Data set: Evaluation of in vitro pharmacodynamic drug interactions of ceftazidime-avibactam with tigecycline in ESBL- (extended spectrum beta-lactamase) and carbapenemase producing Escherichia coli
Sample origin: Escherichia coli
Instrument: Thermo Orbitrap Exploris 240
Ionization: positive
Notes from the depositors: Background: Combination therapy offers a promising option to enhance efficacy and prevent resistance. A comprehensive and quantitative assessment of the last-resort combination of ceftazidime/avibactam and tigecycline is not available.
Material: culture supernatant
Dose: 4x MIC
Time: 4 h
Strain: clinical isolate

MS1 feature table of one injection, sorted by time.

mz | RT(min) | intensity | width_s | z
547.260 | 12.61 | 6.3e5 | 6 | 1
372.224 | 12.63 | 2.6e6 | 10 | -
306.082 | 12.64 | 6.0e6 | 6 | 1
192.087 | 12.64 | 1.3e6 | 10 | 1
373.172 | 12.64 | 6.6e5 | 6 | -
532.267 | 12.67 | 9.5e5 | 10 | -
120.065 | 12.69 | 2.5e6 | 8 | -
334.180 | 12.69 | 1.2e6 | 11 | 2
270.181 | 12.69 | 7.4e5 | 9 | 1
519.259 | 12.69 | 7.3e5 | 14 | 2
386.240 | 12.69 | 7.0e5 | 8 | 1
384.176 | 12.69 | 6.6e5 | 6 | -
157.108 | 12.69 | 5.5e5 | 6 | -
395.204 | 12.70 | 1.4e6 | 7 | 1
90.055 | 12.72 | 2.8e6 | 19 | -
314.171 | 12.72 | 1.1e6 | 8 | 1
100.076 | 12.72 | 9.7e5 | 326 | -
247.140 | 12.72 | 5.8e5 | 6 | -
325.139 | 12.72 | 5.4e5 | 6 | -
425.262 | 12.73 | 3.3e6 | 10 | 1
171.149 | 12.73 | 1.2e6 | 8 | -
483.243 | 12.73 | 8.4e5 | 14 | 2
456.724 | 12.73 | 7.5e5 | 7 | -
625.809 | 12.73 | 6.1e5 | 12 | -
532.769 | 12.73 | 5.7e5 | 9 | -
411.223 | 12.75 | 5.6e6 | 8 | 1
386.132 | 12.75 | 1.1e6 | 8 | 1
385.196 | 12.75 | 6.9e5 | 10 | 2
347.229 | 12.75 | 6.7e5 | 9 | 1
727.888 | 12.75 | 6.7e5 | 16 | 2
329.193 | 12.75 | 6.5e5 | 7 | 1
226.155 | 12.78 | 5.5e6 | 7 | 1
245.163 | 12.78 | 2.6e6 | 7 | 1
506.245 | 12.78 | 9.9e5 | 6 | 1
303.112 | 12.78 | 8.6e5 | 6 | 1
407.196 | 12.79 | 2.1e6 | 7 | 1
70.064 | 12.79 | 1.4e6 | 7 | -
122.586 | 12.79 | 1.2e6 | 7 | -
415.219 | 12.79 | 9.5e5 | 7 | 1
235.092 | 12.81 | 1.6e6 | 8 | -
262.139 | 12.81 | 7.8e5 | 7 | 1
421.186 | 12.83 | 2.0e6 | 6 | 1
367.197 | 12.83 | 1.3e6 | 6 | 1
267.109 | 12.83 | 1.1e6 | 9 | 1
532.283 | 12.83 | 7.6e5 | 6 | 1
271.103 | 12.83 | 6.0e5 | 7 | -
212.066 | 12.86 | 7.3e5 | 7 | -
393.180 | 12.86 | 5.6e5 | 7 | 1
120.065 | 12.87 | 2.6e6 | 38 | -
245.077 | 12.90 | 1.1e6 | 6 | 1
416.748 | 12.90 | 6.9e5 | 8 | 2
118.086 | 12.93 | 4.3e6 | 19 | -
150.058 | 12.93 | 3.2e6 | 14 | -
386.214 | 12.93 | 2.0e6 | 6 | 1
311.123 | 12.93 | 1.5e6 | 6 | 1
257.124 | 12.93 | 1.4e6 | 7 | 1
374.214 | 12.93 | 1.2e6 | 6 | 1
166.086 | 12.95 | 5.6e6 | 19 | -
310.187 | 12.95 | 3.1e6 | 5 | 1
227.114 | 12.95 | 1.1e6 | 6 | 1
278.153 | 12.95 | 7.0e5 | 6 | -
285.203 | 12.96 | 1.4e6 | 5 | 1
221.077 | 12.96 | 6.5e5 | 7 | -
70.065 | 12.98 | 4.6e6 | 23 | -
175.086 | 12.98 | 9.5e5 | 4 | -
364.135 | 12.98 | 7.7e5 | 6 | -
197.101 | 13.00 | 8.6e5 | 9 | -
60.055 | 13.00 | 7.1e5 | 4 | -
523.342 | 13.01 | 5.1e6 | 5 | 1
697.452 | 13.01 | 2.2e6 | 5 | 1
399.238 | 13.01 | 2.0e6 | 9 | 1
130.097 | 13.01 | 2.0e6 | 7 | -
157.108 | 13.01 | 1.7e6 | 7 | 1
371.212 | 13.01 | 7.0e5 | 6 | -
355.250 | 13.01 | 7.0e5 | 6 | -
180.135 | 13.03 | 6.8e5 | 7 | -
112.087 | 13.03 | 5.3e5 | 12 | -
175.127 | 13.04 | 9.5e5 | 6 | -
512.293 | 13.04 | 5.4e5 | 7 | 1
115.086 | 13.06 | 7.3e5 | 89 | -
189.179 | 13.09 | 4.5e6 | 6 | 1
118.086 | 13.09 | 4.0e6 | 6 | -
171.149 | 13.09 | 2.0e6 | 7 | 1
285.084 | 13.12 | 1.6e6 | 8 | 1
401.214 | 13.12 | 9.7e5 | 6 | 1
201.111 | 13.12 | 5.8e5 | 6 | -
166.086 | 13.13 | 5.4e6 | 11 | -
150.058 | 13.13 | 3.3e6 | 15 | -
429.245 | 13.13 | 5.8e5 | 6 | 1
244.165 | 13.15 | 5.6e6 | 18 | 1
72.081 | 13.15 | 3.8e6 | 14 | 1
416.225 | 13.15 | 6.5e5 | 11 | 1
372.224 | 13.15 | 5.4e5 | 7 | -
432.220 | 13.15 | 5.3e5 | 5 | -
272.171 | 13.17 | 1.9e6 | 19 | -
416.166 | 13.17 | 1.3e6 | 6 | 1
311.173 | 13.17 | 9.4e5 | 5 | -
479.724 | 13.17 | 7.1e5 | 6 | 2
84.079 | 13.17 | 5.7e5 | 9 | -
239.114 | 13.17 | 5.4e5 | 6 | -
72.081 | 13.18 | 3.4e6 | 17 | 1
303.112 | 13.18 | 1.8e6 | 6 | 1
130.086 | 13.20 | 5.1e6 | 4 | -
104.070 | 13.20 | 2.5e6 | 67 | -
512.282 | 13.20 | 1.0e6 | 10 | 1
114.102 | 13.21 | 6.4e5 | 5 | -
256.645 | 13.21 | 6.0e5 | 7 | -
85.084 | 13.23 | 8.0e5 | 5 | -
157.108 | 13.24 | 1.2e6 | 6 | -
501.375 | 13.24 | 6.4e5 | 6 | -
313.209 | 13.24 | 6.0e5 | 4 | -
147.116 | 13.26 | 3.9e6 | 11 | -
346.208 | 13.26 | 2.3e6 | 9 | 1
136.106 | 13.26 | 1.7e6 | 10 | -
130.089 | 13.26 | 1.6e6 | 10 | -
213.098 | 13.26 | 1.5e6 | 6 | -
130.082 | 13.26 | 1.4e6 | 5 | -
148.110 | 13.27 | 4.4e6 | 10 | 1
173.128 | 13.27 | 1.6e6 | 14 | -
286.151 | 13.27 | 6.2e5 | 6 | -
102.091 | 13.27 | 5.3e5 | 8 | -
153.133 | 13.29 | 5.1e6 | 9 | -
131.083 | 13.29 | 7.6e5 | 10 | -
477.270 | 13.29 | 5.6e5 | 8 | -
269.149 | 13.30 | 1.7e6 | 10 | 1
101.107 | 13.30 | 1.3e6 | 10 | -
317.193 | 13.30 | 8.2e5 | 6 | -
228.417 | 13.30 | 6.5e5 | 10 | -
225.127 | 13.32 | 4.6e6 | 13 | 1
542.293 | 13.32 | 1.6e6 | 8 | 1
147.138 | 13.32 | 1.6e6 | 7 | -
373.208 | 13.32 | 7.7e5 | 6 | -
439.218 | 13.33 | 3.3e6 | 6 | 1
358.208 | 13.33 | 1.6e6 | 12 | -
371.232 | 13.33 | 8.2e5 | 12 | -
467.224 | 13.33 | 5.7e5 | 7 | -
277.139 | 13.35 | 2.3e6 | 7 | 1
290.146 | 13.35 | 2.1e6 | 6 | 1
569.777 | 13.37 | 9.2e5 | 12 | 2
333.213 | 13.38 | 5.9e6 | 8 | 1
396.236 | 13.38 | 9.1e5 | 10 | 2
459.267 | 13.38 | 7.0e5 | 8 | -
375.224 | 13.40 | 4.4e6 | 7 | 1
490.250 | 13.40 | 3.6e6 | 6 | 1
285.203 | 13.41 | 3.8e6 | 9 | 1
507.277 | 13.41 | 3.2e6 | 8 | 2
557.303 | 13.41 | 2.7e6 | 7 | 1
103.123 | 13.41 | 2.0e6 | 7 | -
331.208 | 13.41 | 1.4e6 | 8 | 1
539.772 | 13.41 | 5.3e5 | 10 | 2
218.150 | 13.43 | 2.1e6 | 7 | 1
695.328 | 13.43 | 9.0e5 | 16 | 2
376.219 | 13.43 | 5.7e5 | 10 | -
258.145 | 13.46 | 8.8e5 | 7 | 1
388.219 | 13.46 | 6.6e5 | 11 | 1
143.105 | 13.46 | 5.9e5 | 7 | -
205.118 | 13.46 | 5.8e5 | 6 | -
445.240 | 13.46 | 5.7e5 | 10 | -
662.311 | 13.46 | 5.5e5 | 24 | 2
241.031 | 13.47 | 9.2e5 | 7 | -
494.308 | 13.47 | 7.0e5 | 19 | -
247.129 | 13.47 | 5.6e5 | 7 | -
84.081 | 13.49 | 5.5e6 | 10 | -
166.086 | 13.49 | 5.3e6 | 28 | -
72.081 | 13.49 | 3.6e6 | 12 | -
249.045 | 13.49 | 1.5e6 | 6 | -
245.038 | 13.49 | 6.5e5 | 7 | -
278.651 | 13.50 | 6.0e5 | 9 | 2
304.161 | 13.52 | 1.9e6 | 7 | 1
304.174 | 13.52 | 7.9e5 | 7 | -
150.058 | 13.54 | 3.2e6 | 33 | -
120.065 | 13.54 | 2.5e6 | 22 | -
638.319 | 13.54 | 5.3e5 | 10 | -
690.312 | 13.57 | 9.7e5 | 10 | 2
213.098 | 13.58 | 5.8e6 | 6 | 1
555.277 | 13.58 | 1.2e6 | 8 | 1
526.243 | 13.58 | 6.5e5 | 11 | 2
501.375 | 13.60 | 9.6e5 | 11 | 1
468.198 | 13.60 | 5.3e5 | 6 | 1
86.096 | 13.61 | 5.8e6 | 34 | -
290.146 | 13.61 | 1.3e6 | 6 | 1
427.709 | 13.61 | 1.2e6 | 9 | 2
289.187 | 13.61 | 8.4e5 | 9 | 1
397.256 | 13.63 | 2.5e6 | 10 | 1
148.116 | 13.63 | 1.6e6 | 3 | -
277.139 | 13.63 | 1.5e6 | 6 | 1
243.109 | 13.63 | 1.1e6 | 9 | 1
251.192 | 13.63 | 6.4e5 | 10 | -
360.199 | 13.64 | 7.0e5 | 7 | -
267.109 | 13.64 | 6.4e5 | 7 | -
409.753 | 13.66 | 5.4e5 | 9 | 2
148.116 | 13.67 | 1.5e6 | 26 | -
354.177 | 13.67 | 9.2e5 | 7 | 1
247.153 | 13.67 | 7.5e5 | 7 | -
276.155 | 13.69 | 2.1e6 | 7 | 1
72.081 | 13.72 | 3.2e6 | 4 | -
117.074 | 13.72 | 2.4e6 | 17 | 1
490.250 | 13.72 | 2.0e6 | 6 | 1
240.171 | 13.74 | 6.1e5 | 8 | -
70.065 | 13.75 | 6.4e6 | 25 | 1
262.140 | 13.75 | 2.7e6 | 6 | 1
301.223 | 13.75 | 2.0e6 | 16 | 1
258.194 | 13.75 | 6.5e5 | 7 | 1
120.589 | 13.77 | 5.9e5 | 7 | -
129.102 | 13.78 | 3.3e6 | 8 | -
588.407 | 13.80 | 2.8e6 | 8 | 1
294.707 | 13.80 | 2.4e6 | 8 | 2
266.166 | 13.81 | 7.3e5 | 6 | 2
439.195 | 13.81 | 6.1e5 | 6 | 2
526.298 | 13.81 | 5.5e5 | 8 | 1
275.171 | 13.83 | 6.7e6 | 6 | 1
450.712 | 13.83 | 6.0e5 | 6 | 2
72.081 | 13.84 | 3.3e6 | 15 | -
243.109 | 13.84 | 1.9e6 | 7 | 1
577.775 | 13.86 | 8.1e5 | 12 | 1
374.214 | 13.86 | 5.5e5 | 9 | 1
425.262 | 13.87 | 3.8e6 | 10 | 1
213.135 | 13.87 | 1.1e6 | 10 | 2
277.164 | 13.87 | 8.4e5 | 10 | 1
512.282 | 13.89 | 8.2e5 | 15 | 1
256.645 | 13.89 | 7.6e5 | 10 | -
390.209 | 13.89 | 6.6e5 | 7 | -
425.214 | 13.89 | 6.5e5 | 8 | 1
74.060 | 13.91 | 9.9e5 | 14 | -
467.706 | 13.91 | 7.0e5 | 7 | 2
200.139 | 13.92 | 2.1e6 | 8 | 1
219.147 | 13.92 | 9.4e5 | 13 | 1
690.312 | 13.94 | 2.2e6 | 15 | 2
499.736 | 13.94 | 5.3e5 | 9 | 2
84.081 | 13.95 | 1.8e6 | 29 | -
360.199 | 13.95 | 1.1e6 | 7 | 1
479.223 | 13.95 | 5.6e5 | 7 | 2
240.132 | 13.95 | 5.5e5 | 11 | -
201.123 | 13.98 | 2.3e6 | 6 | -
118.086 | 14.01 | 4.1e6 | 39 | -
90.055 | 14.01 | 2.7e6 | 30 | -
166.086 | 14.03 | 5.2e6 | 15 | -
201.123 | 14.03 | 2.7e6 | 5 | 1
724.373 | 14.03 | 5.4e5 | 20 | 1
294.148 | 14.06 | 4.1e6 | 9 | 1
577.282 | 14.07 | 5.7e5 | 7 | 1
334.161 | 14.10 | 9.1e5 | 6 | 1
489.241 | 14.10 | 6.1e5 | 6 | -
230.150 | 14.10 | 6.0e5 | 14 | -
88.039 | 14.12 | 3.6e6 | 6 | 1
120.065 | 14.12 | 2.3e6 | 35 | -
371.025 | 14.12 | 1.3e6 | 7 | -
393.199 | 14.12 | 7.1e5 | 7 | 2
192.087 | 14.12 | 6.0e5 | 19 | -
74.060 | 14.14 | 8.4e5 | 5 | -
405.198 | 14.14 | 6.9e5 | 6 | 1
166.086 | 14.15 | 5.0e6 | 20 | -
405.209 | 14.15 | 8.8e5 | 6 | 1
503.319 | 14.15 | 8.2e5 | 7 | 1
252.163 | 14.15 | 6.1e5 | 7 | 2
256.645 | 14.17 | 8.4e5 | 7 | -
88.039 | 14.18 | 3.0e6 | 9 | -
361.183 | 14.20 | 3.5e6 | 6 | 1
72.081 | 14.20 | 3.0e6 | 5 | -
150.058 | 14.20 | 3.0e6 | 23 | -
275.171 | 14.20 | 7.6e5 | 7 | 1
303.177 | 14.20 | 7.2e5 | 9 | 1
425.214 | 14.21 | 3.0e6 | 6 | 1
333.140 | 14.21 | 1.6e6 | 6 | 1
262.151 | 14.23 | 5.8e6 | 6 | 1
532.272 | 14.23 | 6.7e5 | 6 | 1
718.865 | 14.24 | 2.1e6 | 12 | 2
262.140 | 14.24 | 8.6e5 | 6 | 1
173.128 | 14.27 | 1.9e6 | 6 | 1
573.299 | 14.27 | 1.6e6 | 6 | 1
609.261 | 14.27 | 1.1e6 | 6 | 1
222.656 | 14.29 | 6.1e5 | 9 | 2
347.192 | 14.29 | 5.9e5 | 9 | 1
163.108 | 14.30 | 4.0e6 | 6 | 1
333.188 | 14.30 | 1.1e6 | 7 | 1
128.070 | 14.30 | 1.0e6 | 15 | 1
318.213 | 14.30 | 9.8e5 | 6 | 1
145.097 | 14.30 | 7.4e5 | 8 | -
338.182 | 14.32 | 3.4e6 | 6 | 1
72.081 | 14.32 | 3.2e6 | 7 | -
261.156 | 14.32 | 1.0e6 | 6 | -
275.208 | 14.32 | 7.7e5 | 19 | 1
258.145 | 14.34 | 2.4e6 | 6 | 1
377.203 | 14.34 | 7.1e5 | 7 | 1
494.308 | 14.34 | 7.0e5 | 12 | 1
297.048 | 14.37 | 2.6e6 | 8 | 1
285.166 | 14.37 | 2.1e6 | 7 | 1
570.785 | 14.37 | 9.2e5 | 11 | 2
102.055 | 14.38 | 7.6e5 | 199 | -
150.058 | 14.40 | 3.1e6 | 14 | -
652.820 | 14.40 | 1.1e6 | 9 | 2
328.063 | 14.40 | 9.8e5 | 6 | 1
310.176 | 14.41 | 3.0e6 | 6 | 1
104.071 | 14.41 | 2.1e6 | 44 | -
668.993 | 14.41 | 1.0e6 | 21 | 3
519.231 | 14.41 | 7.2e5 | 8 | -
72.081 | 14.43 | 5.1e6 | 5 | -
447.231 | 14.43 | 1.3e6 | 6 | 1
392.166 | 14.43 | 5.5e5 | 7 | -
699.851 | 14.46 | 7.8e5 | 11 | 2
391.194 | 14.47 | 2.1e6 | 9 | 1
120.081 | 14.47 | 1.7e6 | 148 | -
74.060 | 14.47 | 9.6e5 | 41 | -
360.199 | 14.49 | 2.8e6 | 7 | 1
322.708 | 14.49 | 1.2e6 | 8 | 2
319.172 | 14.49 | 9.4e5 | 7 | -
590.807 | 14.49 | 9.2e5 | 17 | 2
419.237 | 14.49 | 6.3e5 | 7 | 1
199.132 | 14.50 | 6.2e6 | 10 | 2
190.618 | 14.50 | 3.2e6 | 11 | 2
269.161 | 14.50 | 8.9e5 | 14 | -
166.086 | 14.54 | 5.2e6 | 13 | -
130.086 | 14.54 | 3.3e6 | 17 | -
90.055 | 14.54 | 2.7e6 | 29 | -
120.065 | 14.54 | 2.2e6 | 19 | -
89.107 | 14.54 | 1.8e6 | 8 | -
132.065 | 14.54 | 1.2e6 | 89 | -
150.058 | 14.55 | 3.2e6 | 14 | -
416.298 | 14.57 | 6.8e6 | 9 | 1
208.653 | 14.57 | 4.3e6 | 9 | 2
551.303 | 14.57 | 2.3e6 | 6 | 1
314.098 | 14.57 | 2.2e6 | 9 | 1
305.159 | 14.57 | 1.6e6 | 6 | -
277.153 | 14.57 | 1.1e6 | 6 | -
259.129 | 14.57 | 9.8e5 | 6 | 1
251.166 | 14.57 | 8.0e5 | 8 | -
298.137 | 14.57 | 5.9e5 | 8 | -
607.315 | 14.58 | 6.4e5 | 6 | -
361.183 | 14.58 | 6.1e5 | 7 | -
304.151 | 14.60 | 5.6e5 | 6 | -
266.166 | 14.61 | 1.5e6 | 15 | -
222.656 | 14.61 | 8.4e5 | 7 | -
218.150 | 14.64 | 4.3e6 | 5 | 1
531.325 | 14.64 | 8.9e5 | 16 | -
276.166 | 14.66 | 2.4e6 | 6 | 1
216.134 | 14.66 | 1.4e6 | 6 | 1
235.142 | 14.66 | 9.5e5 | 6 | -
639.812 | 14.66 | 8.6e5 | 11 | 2
363.187 | 14.69 | 7.4e5 | 7 | 1
240.050 | 14.69 | 6.6e5 | 8 | 1
291.166 | 14.70 | 9.6e5 | 7 | 1
257.053 | 14.70 | 6.3e5 | 8 | -
333.177 | 14.72 | 5.6e5 | 8 | 1
104.071 | 14.74 | 2.0e6 | 22 | -
427.095 | 14.74 | 1.9e6 | 7 | 1
828.402 | 14.74 | 8.2e5 | 14 | 2
503.319 | 14.75 | 8.1e5 | 7 | 1
494.246 | 14.75 | 7.3e5 | 12 | 2
402.210 | 14.75 | 5.6e5 | 8 | 1
275.171 | 14.77 | 3.6e6 | 6 | 1
303.177 | 14.77 | 2.6e6 | 6 | 1
287.064 | 14.77 | 7.1e5 | 8 | -
510.216 | 14.77 | 6.5e5 | 7 | 1
388.292 | 14.78 | 9.4e5 | 8 | 1
316.690 | 14.80 | 2.2e6 | 9 | 2
248.160 | 14.81 | 3.5e6 | 6 | 1
719.855 | 14.81 | 2.0e6 | 11 | 2
480.239 | 14.81 | 1.1e6 | 14 | 3
632.372 | 14.81 | 5.9e5 | 9 | 1
130.086 | 14.83 | 2.6e6 | 26 | -
573.289 | 14.83 | 6.8e5 | 8 | 1
287.148 | 14.83 | 6.3e5 | 9 | 2
262.140 | 14.84 | 5.1e6 | 6 | 1
150.058 | 14.84 | 3.0e6 | 21 | -
290.146 | 14.86 | 7.0e6 | 6 | 1
166.086 | 14.86 | 5.0e6 | 12 | -
118.086 | 14.86 | 3.8e6 | 25 | -
433.204 | 14.86 | 8.7e5 | 6 | 1
120.065 | 14.88 | 2.2e6 | 34 | -
416.298 | 14.88 | 1.7e6 | 8 | 1
374.276 | 14.88 | 1.3e6 | 8 | 1
84.081 | 14.88 | 1.1e6 | 18 | -
208.653 | 14.88 | 1.1e6 | 8 | 2
217.118 | 14.89 | 1.4e6 | 6 | 1
235.142 | 14.89 | 5.6e5 | 6 | 1
377.167 | 14.91 | 7.5e5 | 6 | 1
405.198 | 14.91 | 7.3e5 | 6 | 1
431.236 | 14.91 | 5.6e5 | 6 | 1
445.313 | 14.94 | 5.7e5 | 8 | 1
289.162 | 14.95 | 8.0e5 | 7 | 1
513.272 | 14.95 | 6.2e5 | 11 | 2
261.156 | 14.97 | 1.1e6 | 6 | -
390.210 | 14.97 | 6.3e5 | 6 | 1
86.096 | 15.00 | 5.0e6 | 6 | -
361.183 | 15.00 | 2.4e6 | 6 | 1
436.733 | 15.00 | 8.3e5 | 14 | 1
166.086 | 15.01 | 4.8e6 | 28 | -
118.086 | 15.01 | 3.7e6 | 24 | -
90.055 | 15.01 | 2.5e6 | 24 | -
333.177 | 15.06 | 7.0e5 | 6 | 1
434.177 | 15.08 | 1.6e6 | 6 | 1
304.161 | 15.09 | 5.9e6 | 6 | 1
84.081 | 15.09 | 9.8e5 | 12 | -
281.151 | 15.09 | 6.0e5 | 7 | -
315.700 | 15.11 | 6.6e5 | 9 | 2
276.155 | 15.12 | 6.7e6 | 6 | 1
187.108 | 15.12 | 1.8e6 | 6 | 1
174.135 | 15.14 | 2.9e6 | 6 | 1
84.081 | 15.14 | 8.5e5 | 32 | -
363.187 | 15.15 | 6.7e5 | 6 | 1
